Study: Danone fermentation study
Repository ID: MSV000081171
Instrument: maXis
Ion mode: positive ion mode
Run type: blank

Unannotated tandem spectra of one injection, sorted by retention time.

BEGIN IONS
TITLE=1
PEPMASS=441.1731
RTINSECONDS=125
441.177 100
367.119 11
298.071 10
398.292 10
263.095 9
322.082 9
439.131 9
198.070 7
261.140 7
338.125 7
281.122 7
279.074 6
141.999 6
219.014 6
234.072 6
423.159 6
202.045 6
225.074 6
END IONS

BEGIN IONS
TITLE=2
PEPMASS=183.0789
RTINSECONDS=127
183.076 100
159.970 20
148.048 13
177.980 13
131.967 8
181.043 7
155.021 6
97.062 6
126.047 6
122.024 6
124.984 6
127.973 6
154.086 6
95.049 6
123.076 6
97.970 5
164.035 5
161.971 5
END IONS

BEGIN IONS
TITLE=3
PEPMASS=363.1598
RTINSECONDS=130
363.160 100
232.032 32
319.089 26
347.170 26
163.075 23
189.932 23
173.010 21
329.050 21
361.181 19
97.029 19
209.156 19
228.109 19
297.097 19
247.129 18
164.079 17
199.059 17
285.024 17
304.978 17
END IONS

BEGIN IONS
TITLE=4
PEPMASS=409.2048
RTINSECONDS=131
409.205 100
391.192 32
407.190 15
239.027 11
215.065 11
113.057 10
378.000 10
305.039 9
361.142 8
239.143 8
235.086 8
247.056 8
197.009 7
129.054 7
183.064 7
306.987 7
189.092 6
243.051 6
END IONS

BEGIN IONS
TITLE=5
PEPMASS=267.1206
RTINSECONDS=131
267.120 100
138.056 11
228.069 10
149.114 9
183.110 9
125.095 8
210.125 7
128.058 7
234.066 7
249.106 7
262.065 7
261.065 6
245.094 6
212.985 6
209.111 6
170.989 5
265.132 5
187.082 5
END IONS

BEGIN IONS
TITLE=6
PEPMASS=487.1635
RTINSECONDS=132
301.073 100
209.078 44
302.076 14
210.084 4
319.081 3
271.088 3
287.078 2
272.071 2
233.081 2
261.064 2
303.076 2
485.198 2
109.062 2
299.152 2
330.082 2
337.108 2
207.071 2
352.162 2
END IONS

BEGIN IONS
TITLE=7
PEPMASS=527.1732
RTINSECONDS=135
527.175 100
283.111 10
337.100 10
283.148 9
465.175 7
338.103 4
334.097 4
438.149 3
205.049 3
281.134 3
305.101 3
426.135 3
495.092 3
212.064 3
421.108 3
372.084 3
329.087 3
422.073 3
END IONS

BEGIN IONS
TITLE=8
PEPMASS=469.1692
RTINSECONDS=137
243.085 100
155.068 98
225.077 96
139.040 95
317.127 89
181.054 75
235.092 71
197.120 70
447.027 70
467.146 70
409.150 68
283.143 66
253.134 64
391.167 64
110.977 61
223.091 61
342.072 61
136.998 59
END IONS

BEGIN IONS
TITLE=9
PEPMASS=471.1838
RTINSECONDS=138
471.185 100
234.087 20
149.061 9
243.089 6
233.077 6
185.037 4
433.152 4
383.766 4
469.235 4
301.103 3
310.101 3
440.109 3
295.053 3
313.205 3
348.082 3
205.028 3
398.658 3
338.143 3
END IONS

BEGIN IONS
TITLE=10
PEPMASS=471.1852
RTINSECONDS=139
471.184 100
243.089 11
234.083 10
343.111 7
469.222 7
468.660 6
174.034 6
239.120 6
469.117 6
286.112 5
320.105 5
323.085 5
469.041 5
468.126 5
339.157 5
451.684 5
111.076 5
351.181 5
END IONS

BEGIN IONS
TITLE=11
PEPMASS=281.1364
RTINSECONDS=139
281.135 100
265.143 21
125.095 7
266.140 6
279.087 5
164.027 4
181.125 4
181.066 4
143.005 4
133.076 4
177.086 3
224.054 3
245.123 3
259.252 3
157.010 3
235.128 3
122.067 3
271.068 3
END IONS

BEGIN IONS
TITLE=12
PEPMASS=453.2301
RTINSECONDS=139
453.233 100
435.223 33
364.660 6
371.687 5
338.074 5
397.223 4
223.060 4
409.170 4
167.077 4
301.057 4
236.970 4
127.035 3
247.105 3
259.039 3
330.835 3
424.120 3
451.055 3
254.109 3
END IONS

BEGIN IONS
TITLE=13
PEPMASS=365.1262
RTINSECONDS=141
167.034 100
207.066 75
168.038 34
227.063 20
292.327 20
143.040 20
179.067 19
153.052 18
347.111 18
139.112 17
165.054 17
243.101 17
95.052 16
273.108 15
319.112 15
87.042 14
259.098 14
241.097 14
END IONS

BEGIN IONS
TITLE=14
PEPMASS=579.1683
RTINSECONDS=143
579.165 100
337.105 59
267.155 44
265.143 24
265.105 20
267.113 15
338.102 12
324.143 10
330.106 9
368.127 9
269.119 9
323.148 9
366.134 7
422.096 7
432.401 7
168.039 6
190.879 6
420.118 6
END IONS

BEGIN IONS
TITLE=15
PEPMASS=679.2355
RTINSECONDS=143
365.134 100
337.104 40
366.140 31
338.107 19
411.128 6
624.022 4
305.362 4
634.500 4
214.071 4
338.049 4
344.112 4
270.095 4
317.106 4
453.998 4
110.904 4
151.040 4
210.871 4
277.101 4
END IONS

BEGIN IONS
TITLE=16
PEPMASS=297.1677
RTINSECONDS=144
297.168 100
127.113 11
295.160 9
249.066 7
167.074 6
197.048 6
256.046 6
119.107 6
102.092 5
173.131 5
267.104 5
256.085 5
203.075 5
265.029 5
165.092 5
213.102 5
159.118 4
281.115 4
END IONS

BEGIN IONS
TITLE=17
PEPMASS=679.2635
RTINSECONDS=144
365.136 100
337.104 38
366.138 22
338.107 13
367.146 4
594.122 4
493.115 4
447.112 3
493.911 3
171.126 3
479.124 3
337.165 3
339.113 3
546.943 3
237.028 3
243.072 3
319.092 3
199.009 3
END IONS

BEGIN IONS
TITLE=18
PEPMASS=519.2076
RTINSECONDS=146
213.112 100
163.059 47
127.040 43
167.072 41
321.131 33
145.047 27
103.041 25
214.114 21
307.100 18
337.115 16
303.126 16
195.101 12
107.049 10
279.123 10
229.091 9
181.084 9
322.135 9
289.119 9
END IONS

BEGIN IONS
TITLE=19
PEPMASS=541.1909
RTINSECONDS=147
541.193 100
539.192 21
283.153 15
281.138 13
181.050 12
297.166 10
329.085 8
507.500 7
510.004 6
242.050 5
271.110 5
267.082 5
267.159 5
407.113 5
160.923 5
213.048 5
151.037 4
209.080 4
END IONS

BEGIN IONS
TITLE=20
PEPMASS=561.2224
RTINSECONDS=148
387.133 100
249.065 51
231.054 42
213.042 21
388.137 19
250.069 6
195.034 5
405.147 4
232.060 4
389.133 3
214.046 2
267.080 2
387.045 2
139.007 2
177.024 2
337.099 1
390.142 1
230.830 1
END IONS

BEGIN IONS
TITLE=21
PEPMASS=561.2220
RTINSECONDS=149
387.131 100
337.106 43
231.056 41
249.065 37
213.043 10
232.055 9
388.144 8
405.134 8
338.105 7
303.124 7
307.129 6
251.128 6
277.104 6
195.032 5
324.969 5
329.031 5
183.081 5
389.138 5
END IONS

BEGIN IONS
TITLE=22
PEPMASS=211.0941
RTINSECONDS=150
211.092 100
149.059 60
105.037 27
188.072 23
150.062 12
123.040 8
151.009 7
193.118 7
110.062 7
87.041 7
130.092 7
151.102 7
133.067 6
157.017 6
154.088 6
77.040 6
82.074 6
105.073 6
END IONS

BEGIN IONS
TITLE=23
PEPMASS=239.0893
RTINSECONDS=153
239.088 100
235.086 9
163.077 8
217.079 7
236.091 7
161.042 7
221.114 6
106.036 6
149.009 6
237.107 5
204.104 5
223.128 5
133.087 4
109.101 4
156.105 4
220.111 4
163.030 4
193.124 4
END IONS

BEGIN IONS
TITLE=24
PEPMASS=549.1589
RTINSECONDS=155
337.106 100
549.156 60
338.101 28
233.082 13
547.212 10
365.135 9
237.111 8
181.056 8
325.199 7
403.179 7
383.659 6
498.136 6
503.192 6
336.150 6
224.046 6
267.159 6
446.516 6
265.138 6
END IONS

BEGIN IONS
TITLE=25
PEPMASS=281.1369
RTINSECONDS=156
281.135 100
225.110 7
265.143 6
165.095 4
199.074 4
266.149 3
275.082 3
155.109 3
257.906 3
160.087 3
239.038 3
258.114 3
141.056 3
195.084 3
210.004 3
174.101 2
247.139 2
153.080 2
END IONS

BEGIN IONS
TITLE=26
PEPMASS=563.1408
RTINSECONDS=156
337.108 100
563.138 56
181.049 22
323.138 20
281.133 17
339.110 14
251.125 13
338.106 13
256.068 13
309.114 13
313.104 13
321.130 13
307.147 12
132.043 12
336.156 12
425.069 11
435.155 11
265.103 10
END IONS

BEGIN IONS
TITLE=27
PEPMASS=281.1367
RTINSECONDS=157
281.134 100
139.036 7
165.086 3
123.041 3
195.106 3
149.057 3
207.154 2
202.059 2
176.071 2
189.062 2
101.061 2
149.031 2
151.041 2
207.047 2
121.118 2
141.090 2
163.043 2
223.151 2
END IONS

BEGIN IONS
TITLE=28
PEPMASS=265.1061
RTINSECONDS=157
265.104 100
185.056 19
197.012 14
194.062 14
103.056 13
149.066 10
200.090 9
205.048 9
233.119 9
211.134 9
177.010 8
235.963 8
224.089 8
83.051 8
230.902 8
249.150 7
191.883 7
239.073 7
END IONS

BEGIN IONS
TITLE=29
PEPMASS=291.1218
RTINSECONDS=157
291.121 100
110.111 8
181.087 7
189.060 7
279.099 7
100.048 6
206.061 6
83.087 6
179.093 5
253.106 5
275.137 5
289.178 5
231.118 4
233.149 4
201.022 4
217.070 4
238.100 4
123.087 4
END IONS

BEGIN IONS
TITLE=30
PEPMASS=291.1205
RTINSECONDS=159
291.122 100
133.106 25
235.137 19
109.101 15
203.059 15
245.072 14
289.146 13
253.143 13
165.064 12
263.111 11
138.103 11
173.117 10
134.104 10
253.179 10
193.124 9
183.099 9
201.090 9
217.122 9
END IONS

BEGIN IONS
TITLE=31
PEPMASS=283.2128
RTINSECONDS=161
112.087 100
283.211 93
99.047 18
281.139 17
177.097 15
121.029 12
113.086 11
105.033 11
231.142 9
174.073 9
225.899 9
235.060 9
134.074 8
165.092 8
180.090 8
215.117 8
92.051 8
97.019 7
END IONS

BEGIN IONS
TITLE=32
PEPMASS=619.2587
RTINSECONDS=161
619.251 100
307.150 89
349.118 21
337.108 19
359.131 17
305.096 17
379.209 17
572.712 17
249.113 15
305.136 15
311.146 14
379.075 14
338.107 14
353.211 14
365.142 14
508.154 13
351.014 12
447.168 12
END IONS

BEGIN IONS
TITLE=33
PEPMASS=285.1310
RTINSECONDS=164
285.132 100
283.146 9
209.122 7
153.075 6
167.098 6
173.078 5
129.070 5
134.038 5
241.080 5
267.134 5
123.042 4
261.911 4
187.116 4
105.033 4
157.022 4
163.107 4
207.105 4
112.085 4
END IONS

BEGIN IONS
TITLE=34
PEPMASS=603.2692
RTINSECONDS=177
415.164 100
263.080 42
245.070 37
416.168 19
227.060 18
433.174 4
209.048 4
264.083 4
246.074 3
417.167 3
281.092 2
228.063 1
419.158 1
END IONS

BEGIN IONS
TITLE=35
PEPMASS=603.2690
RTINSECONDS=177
415.165 100
263.079 55
245.070 41
416.166 22
227.060 14
264.083 9
417.171 5
433.177 5
281.092 4
209.048 2
434.176 2
181.044 2
337.106 2
246.074 2
307.144 2
233.076 2
395.205 2
283.098 2
END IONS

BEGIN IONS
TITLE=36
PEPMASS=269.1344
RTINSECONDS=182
269.134 100
247.062 18
263.075 16
267.152 15
261.164 12
95.088 12
221.122 11
267.119 10
156.949 10
171.080 9
246.959 9
265.072 9
125.048 9
129.095 9
141.001 9
141.091 9
143.037 9
204.143 9
END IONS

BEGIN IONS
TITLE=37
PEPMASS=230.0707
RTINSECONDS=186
230.071 100
105.034 64
197.012 27
215.023 26
149.061 22
150.065 15
163.027 13
179.002 11
225.069 8
160.991 7
207.054 7
181.040 5
106.038 4
212.104 3
198.011 2
179.994 2
95.050 2
77.040 2
END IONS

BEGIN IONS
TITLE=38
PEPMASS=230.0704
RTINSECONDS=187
230.070 100
105.034 51
215.023 30
197.012 24
149.060 14
207.057 10
150.064 8
179.003 8
181.041 7
163.029 6
225.065 5
106.037 4
198.016 4
160.992 4
145.017 3
216.023 3
151.068 2
77.039 2
END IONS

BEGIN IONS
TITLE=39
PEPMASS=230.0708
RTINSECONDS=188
230.070 100
105.033 64
215.023 51
197.013 32
149.059 21
150.061 15
160.987 11
163.031 9
207.058 8
219.078 6
95.048 6
198.017 6
179.002 4
216.026 4
145.017 3
111.117 3
177.059 3
199.034 3
END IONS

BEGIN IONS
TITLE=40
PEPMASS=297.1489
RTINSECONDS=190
297.150 100
279.140 39
223.076 30
237.091 20
211.077 14
199.076 12
99.079 12
280.144 9
177.092 8
251.107 8
133.063 8
131.050 7
219.081 7
229.083 6
247.085 6
221.095 6
215.022 5
191.087 5
END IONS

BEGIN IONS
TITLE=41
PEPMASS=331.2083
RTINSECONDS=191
331.210 100
149.059 61
329.195 10
244.119 6
160.985 5
133.107 5
99.045 5
151.101 5
253.140 4
283.089 4
260.068 4
312.167 4
105.034 4
294.138 4
149.095 4
165.131 4
322.136 4
137.095 4
END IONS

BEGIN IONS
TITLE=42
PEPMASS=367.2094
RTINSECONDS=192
367.211 100
365.138 71
365.194 33
251.125 22
252.132 8
349.201 6
207.103 6
350.207 5
348.141 5
309.169 5
243.099 4
247.084 4
168.041 4
291.160 4
309.214 4
265.147 4
179.111 4
238.073 3
END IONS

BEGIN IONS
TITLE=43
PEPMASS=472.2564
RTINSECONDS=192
472.255 100
233.086 13
89.060 12
461.274 9
470.247 9
469.278 7
263.131 7
210.118 7
223.082 7
232.129 6
261.101 6
166.086 5
265.140 5
417.246 4
149.097 4
469.763 4
133.085 4
244.119 3
END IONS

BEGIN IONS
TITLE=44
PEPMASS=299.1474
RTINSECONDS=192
299.147 100
297.165 15
283.090 12
247.094 11
210.059 10
237.088 9
265.140 9
95.050 8
212.079 8
297.140 8
124.997 8
195.035 8
225.093 7
261.159 7
186.146 7
150.008 7
152.060 7
198.167 7
END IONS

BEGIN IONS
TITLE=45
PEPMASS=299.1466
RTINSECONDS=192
299.147 100
247.087 12
297.164 11
281.164 11
279.139 11
227.056 9
121.067 9
280.134 8
77.086 8
280.229 8
163.040 8
221.158 8
156.091 7
213.044 7
237.100 7
81.069 7
212.083 7
93.075 7
END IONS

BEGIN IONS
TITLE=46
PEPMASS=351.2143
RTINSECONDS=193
351.213 100
349.163 11
293.133 5
333.197 3
349.206 3
235.099 3
333.161 2
195.100 2
333.301 2
235.200 2
140.074 1
141.049 1
332.187 1
315.062 1
245.045 1
253.191 1
304.690 1
312.064 1
END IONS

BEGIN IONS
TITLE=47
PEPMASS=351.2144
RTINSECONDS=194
351.213 100
349.166 13
349.196 11
235.097 7
195.101 5
131.081 5
299.091 4
331.155 4
316.099 4
333.199 4
139.118 4
211.072 4
163.093 3
262.082 3
308.161 3
333.132 3
109.055 3
167.031 3
END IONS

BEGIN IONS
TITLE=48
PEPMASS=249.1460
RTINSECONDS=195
249.146 100
200.070 10
228.066 9
179.032 8
210.106 8
165.084 7
205.214 7
219.067 7
172.080 6
197.053 6
167.102 6
149.015 6
221.063 6
227.109 5
230.143 5
237.036 5
91.049 5
136.933 5
END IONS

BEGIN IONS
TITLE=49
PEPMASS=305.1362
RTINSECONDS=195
305.138 100
303.161 6
85.065 6
261.071 5
297.108 5
119.086 5
166.084 4
198.973 4
197.122 4
290.003 4
229.042 4
289.135 4
142.099 4
175.004 4
261.152 4
181.029 3
230.949 3
285.080 3
END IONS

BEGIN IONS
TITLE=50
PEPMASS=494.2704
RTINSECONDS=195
494.266 100
491.263 45
181.049 29
483.784 28
133.084 26
89.059 25
284.880 20
492.290 18
166.091 17
149.055 17
225.090 17
233.077 17
144.072 14
346.143 14
153.099 12
177.067 12
338.154 12
460.751 12
END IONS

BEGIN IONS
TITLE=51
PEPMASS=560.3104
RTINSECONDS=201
560.310 100
133.088 10
558.329 10
337.103 7
549.323 7
549.832 5
557.837 4
241.076 4
89.064 4
505.297 3
183.062 3
557.579 3
488.366 2
144.079 2
417.255 2
171.067 2
179.076 2
277.091 2
END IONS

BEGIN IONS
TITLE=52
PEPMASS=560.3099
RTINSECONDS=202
560.314 100
337.106 37
558.332 21
149.062 19
177.108 18
210.118 15
549.815 13
143.104 12
233.091 11
338.105 11
155.110 9
189.039 9
310.939 9
357.136 9
249.145 9
557.303 9
347.111 9
459.670 9
END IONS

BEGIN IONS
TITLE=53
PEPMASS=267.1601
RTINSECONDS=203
267.156 100
209.115 24
109.065 14
199.080 11
207.019 11
261.107 11
139.074 10
184.108 10
249.152 10
189.132 10
145.098 9
159.121 9
265.147 8
149.009 8
210.145 8
99.043 8
125.058 8
137.099 8
END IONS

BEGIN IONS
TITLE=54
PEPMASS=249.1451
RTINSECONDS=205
249.148 100
117.001 9
215.026 9
87.042 8
95.086 8
191.109 8
121.062 8
150.996 8
242.984 7
151.110 6
231.017 6
203.144 6
245.067 6
84.958 6
220.023 5
158.866 5
164.059 5
163.043 5
END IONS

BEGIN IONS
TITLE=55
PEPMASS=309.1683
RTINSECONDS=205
309.166 100
307.179 21
133.099 14
195.075 11
199.097 11
111.080 11
288.157 11
178.124 10
123.080 10
264.188 10
127.075 9
166.972 9
307.145 9
139.076 9
139.114 9
233.110 9
255.147 9
159.113 8
END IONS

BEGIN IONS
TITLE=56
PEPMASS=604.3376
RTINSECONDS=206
604.339 100
602.362 15
89.059 7
337.098 7
365.135 6
309.203 5
210.115 5
420.250 4
521.224 4
293.084 4
593.846 4
262.122 3
342.195 3
518.985 3
255.150 3
298.173 3
144.078 3
232.122 3
END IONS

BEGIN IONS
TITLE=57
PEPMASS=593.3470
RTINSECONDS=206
307.168 100
283.170 43
133.051 38
337.105 35
107.048 34
308.173 29
349.183 26
131.049 25
166.089 24
177.112 21
295.099 18
89.060 18
173.059 17
379.185 16
331.162 15
133.083 14
189.127 13
213.124 13
END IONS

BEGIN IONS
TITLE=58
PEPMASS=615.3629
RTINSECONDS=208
283.168 100
337.094 87
87.044 78
612.325 59
131.048 57
615.357 57
89.058 51
210.126 48
232.130 47
393.205 47
215.031 45
249.038 45
338.110 45
424.179 44
507.154 44
318.234 42
221.016 41
161.061 40
END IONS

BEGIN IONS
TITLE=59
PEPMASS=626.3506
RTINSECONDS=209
626.356 100
167.071 17
309.164 17
624.370 16
564.151 14
297.166 13
623.335 13
471.187 12
215.019 11
335.143 11
379.206 11
498.738 11
337.105 11
338.105 11
359.140 11
624.290 11
444.035 11
228.133 10
END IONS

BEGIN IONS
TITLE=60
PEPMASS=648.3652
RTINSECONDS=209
337.103 100
648.364 31
338.104 12
646.392 6
333.162 5
645.898 4
337.193 4
335.186 3
89.059 3
365.127 3
309.159 3
530.595 3
646.684 3
335.152 2
133.089 2
303.120 2
447.277 2
495.123 2
END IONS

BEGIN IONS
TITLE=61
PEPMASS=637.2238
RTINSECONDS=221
637.227 100
337.099 20
440.137 14
137.065 13
635.338 10
595.160 10
321.178 9
335.190 8
225.071 8
239.082 8
603.217 8
233.115 8
323.145 8
167.071 7
245.113 7
338.894 7
413.989 7
377.197 6
END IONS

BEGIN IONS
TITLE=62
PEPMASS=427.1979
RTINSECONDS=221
427.193 100
425.251 23
291.157 19
418.215 17
385.108 14
187.132 13
207.110 11
121.101 11
193.094 11
299.131 11
424.220 11
425.175 11
167.103 10
246.113 10
376.185 10
163.078 10
409.167 10
165.083 10
END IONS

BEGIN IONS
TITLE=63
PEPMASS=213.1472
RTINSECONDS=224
213.144 100
150.062 21
210.106 16
149.063 13
160.992 12
156.065 11
86.073 10
190.084 10
211.042 10
111.081 10
81.069 10
194.023 9
113.099 9
196.130 9
137.055 8
156.104 8
172.992 8
201.096 8
END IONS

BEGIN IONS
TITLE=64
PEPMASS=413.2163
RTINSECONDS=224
413.216 100
411.164 59
411.212 23
125.095 17
351.150 17
149.095 16
225.082 14
95.050 12
291.113 11
215.073 11
368.215 11
371.175 11
225.039 11
267.100 11
125.063 10
140.997 10
273.064 10
353.079 10
END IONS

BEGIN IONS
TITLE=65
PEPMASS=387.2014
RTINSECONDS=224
387.197 100
227.127 28
385.219 24
385.185 23
167.109 20
245.136 20
149.097 19
143.076 19
355.210 17
125.062 16
367.201 16
241.164 15
337.112 14
367.178 13
373.213 12
127.074 11
201.015 11
227.019 11
END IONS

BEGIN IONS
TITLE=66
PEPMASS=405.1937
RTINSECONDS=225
405.189 100
387.201 44
245.142 27
243.119 23
403.172 23
269.138 23
385.211 17
227.129 17
125.094 15
235.971 14
189.111 14
153.088 12
387.248 12
123.077 11
193.081 11
213.121 10
347.126 9
403.275 9
END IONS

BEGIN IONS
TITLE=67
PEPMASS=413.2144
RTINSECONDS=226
413.218 100
411.199 15
411.163 8
411.250 6
209.151 5
217.144 4
181.090 4
277.096 4
151.040 4
107.084 4
370.121 3
225.105 3
274.150 3
149.054 3
342.265 3
241.128 3
326.187 3
125.095 3
END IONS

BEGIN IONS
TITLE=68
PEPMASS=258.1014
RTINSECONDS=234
258.102 100
163.074 33
215.021 25
164.079 23
105.034 16
197.012 12
117.090 10
181.123 10
161.003 9
191.062 8
179.008 8
232.901 7
238.084 6
161.077 5
233.031 5
249.090 5
196.967 5
79.054 4
END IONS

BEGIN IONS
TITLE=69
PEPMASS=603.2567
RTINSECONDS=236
365.137 100
261.110 21
366.140 18
365.196 5
367.145 4
368.154 3
600.328 3
367.217 3
543.158 2
195.090 2
363.177 2
369.215 2
354.989 2
178.111 2
285.067 2
361.200 2
323.186 2
359.042 2
END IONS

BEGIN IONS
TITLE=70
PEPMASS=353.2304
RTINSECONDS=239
353.229 100
351.214 7
351.180 3
149.059 2
207.142 1
302.146 1
345.177 1
331.057 1
222.120 1
336.084 1
143.106 1
262.182 1
106.039 1
209.116 1
238.134 1
265.119 1
174.004 1
335.217 1
END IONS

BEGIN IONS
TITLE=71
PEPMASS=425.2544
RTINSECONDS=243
423.232 100
180.989 70
422.226 42
162.985 41
93.876 40
185.014 37
415.664 34
150.100 30
207.064 30
295.126 30
141.091 29
275.038 29
385.146 29
319.103 28
221.152 27
239.133 26
261.104 26
286.115 26
END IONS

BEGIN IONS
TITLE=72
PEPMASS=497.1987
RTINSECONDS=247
259.094 100
497.199 92
261.110 54
260.099 24
495.257 23
495.292 19
163.072 15
495.229 15
143.110 14
210.123 12
494.248 12
307.168 12
166.072 12
264.174 12
250.146 11
399.084 11
438.188 11
125.101 11
END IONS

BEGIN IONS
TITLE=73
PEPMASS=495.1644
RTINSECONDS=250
493.284 100
493.242 70
377.168 69
495.171 64
437.173 52
235.129 48
151.107 40
295.033 40
295.163 39
415.225 36
123.079 31
173.102 31
245.143 31
394.167 31
397.099 31
85.068 29
339.652 29
183.095 27
END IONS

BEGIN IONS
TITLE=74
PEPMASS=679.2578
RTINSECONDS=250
365.135 100
337.104 91
366.139 37
338.107 16
367.150 9
394.056 6
401.186 6
349.207 5
365.194 5
186.166 5
319.108 5
260.048 5
365.066 4
287.986 4
677.318 4
145.110 4
340.109 4
472.195 4
END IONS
